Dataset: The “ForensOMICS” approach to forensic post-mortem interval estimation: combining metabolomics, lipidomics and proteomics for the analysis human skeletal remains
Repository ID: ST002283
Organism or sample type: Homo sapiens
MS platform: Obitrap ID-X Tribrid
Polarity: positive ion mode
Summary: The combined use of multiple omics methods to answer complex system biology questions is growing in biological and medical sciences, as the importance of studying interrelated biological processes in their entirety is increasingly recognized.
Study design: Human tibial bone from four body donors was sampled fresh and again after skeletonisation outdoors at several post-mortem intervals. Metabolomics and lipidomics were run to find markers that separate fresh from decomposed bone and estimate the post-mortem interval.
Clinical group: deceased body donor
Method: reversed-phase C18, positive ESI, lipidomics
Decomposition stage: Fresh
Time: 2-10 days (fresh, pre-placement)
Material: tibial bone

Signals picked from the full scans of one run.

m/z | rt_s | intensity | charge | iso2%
656.400 | 110 | 1.7e6 | 1 | -
1068.645 | 110 | 8.6e5 | - | -
833.507 | 110 | 8.0e5 | 1 | -
675.417 | 110 | 7.2e5 | - | -
785.503 | 110 | 6.5e5 | 2 | -
765.381 | 110 | 6.1e5 | 1 | -
1112.670 | 110 | 5.4e5 | - | -
721.356 | 110 | 5.2e5 | 1 | -
809.407 | 110 | 4.5e5 | 1 | -
829.529 | 110 | 4.3e5 | 2 | -
577.371 | 110 | 4.3e5 | - | -
677.329 | 110 | 4.2e5 | - | -
633.303 | 110 | 3.8e5 | - | -
1089.574 | 110 | 3.4e5 | - | -
1156.696 | 110 | 3.4e5 | 1 | -
767.491 | 110 | 3.3e5 | - | -
587.366 | 111 | 1.7e6 | 2 | -
565.353 | 111 | 1.6e6 | 2 | -
609.379 | 111 | 1.4e6 | - | -
543.841 | 111 | 1.1e6 | 2 | -
741.478 | 111 | 1.0e6 | 2 | -
612.374 | 111 | 9.0e5 | 1 | 10
568.347 | 111 | 7.0e5 | 1 | -
635.413 | 111 | 5.9e5 | - | -
536.335 | 111 | 5.3e5 | - | -
679.439 | 111 | 5.1e5 | - | -
764.494 | 111 | 3.3e5 | - | -
459.308 | 111 | 3.1e5 | - | -
719.465 | 111 | 1.2e6 | 2 | -
558.418 | 111 | 3.4e5 | - | -
543.340 | 112 | 1.8e6 | - | -
521.327 | 112 | 1.6e6 | 2 | -
1113.674 | 112 | 3.6e5 | - | -
356.352 | 112 | 3.2e5 | - | -
1024.618 | 113 | 1.5e6 | 1 | 26
499.314 | 113 | 1.3e6 | 2 | -
697.453 | 113 | 1.0e6 | 2 | -
653.427 | 113 | 8.3e5 | 2 | -
675.440 | 113 | 7.6e5 | 2 | -
913.470 | 113 | 7.4e5 | 1 | -
957.496 | 113 | 6.9e5 | 1 | 16
1069.648 | 113 | 6.6e5 | - | -
1001.522 | 113 | 6.2e5 | 1 | -
524.322 | 113 | 5.3e5 | 1 | -
705.437 | 113 | 4.7e5 | 2 | -
1045.547 | 113 | 4.4e5 | 1 | -
477.301 | 113 | 6.0e5 | 2 | -
631.414 | 113 | 5.3e5 | 2 | -
683.424 | 113 | 5.3e5 | 2 | -
662.413 | 114 | 3.2e5 | - | -
587.890 | 115 | 3.5e5 | - | -
639.397 | 116 | 1.0e6 | 2 | -
617.384 | 116 | 1.2e6 | 2 | -
487.332 | 116 | 1.2e6 | 1 | -
661.411 | 116 | 8.3e5 | 2 | -
825.418 | 116 | 7.4e5 | 1 | -
1128.681 | 116 | 6.2e5 | 1 | 27
869.443 | 116 | 6.2e5 | 1 | -
781.392 | 116 | 6.2e5 | 1 | -
1172.707 | 116 | 5.5e5 | 1 | -
609.401 | 116 | 5.3e5 | 2 | -
791.593 | 116 | 4.7e5 | - | -
737.366 | 116 | 3.3e5 | - | -
595.371 | 117 | 1.3e6 | 2 | -
408.369 | 117 | 7.3e5 | 1 | -
573.358 | 117 | 9.6e5 | 2 | -
538.350 | 118 | 8.0e5 | 1 | -
551.345 | 118 | 1.2e6 | 2 | -
358.295 | 119 | 7.1e5 | 1 | -
524.361 | 119 | 3.3e5 | - | -
503.327 | 120 | 1.5e6 | 1 | -
478.322 | 120 | 1.2e6 | 1 | -
1040.628 | 120 | 9.7e5 | 1 | 21
1084.655 | 120 | 6.2e5 | 1 | -
517.306 | 120 | 5.4e5 | 1 | -
711.468 | 120 | 3.9e5 | 2 | -
755.493 | 120 | 3.6e5 | 2 | -
393.262 | 120 | 3.4e5 | 1 | -
733.481 | 120 | 3.2e5 | 2 | -
996.603 | 120 | 1.3e6 | 1 | 21
529.333 | 120 | 7.2e5 | 2 | -
353.269 | 120 | 5.1e5 | 1 | -
628.384 | 121 | 1.3e6 | 1 | -
502.348 | 121 | 5.0e5 | 2 | -
830.546 | 121 | 3.2e5 | - | -
543.322 | 122 | 4.3e5 | - | -
834.576 | 122 | 3.2e5 | - | -
952.577 | 123 | 1.7e6 | 1 | 19
584.358 | 123 | 8.9e5 | 1 | -
480.335 | 123 | 4.3e5 | 2 | -
416.233 | 123 | 3.8e5 | - | -
458.322 | 123 | 3.3e5 | - | -
942.635 | 124 | 3.5e5 | 1 | -
810.556 | 125 | 1.9e6 | 1 | 13
531.358 | 125 | 1.9e6 | 1 | -
702.499 | 125 | 1.5e6 | - | -
489.405 | 125 | 1.4e6 | 1 | -
854.582 | 125 | 1.3e6 | 1 | -
499.426 | 125 | 1.2e6 | 1 | -
746.525 | 125 | 1.1e6 | - | -
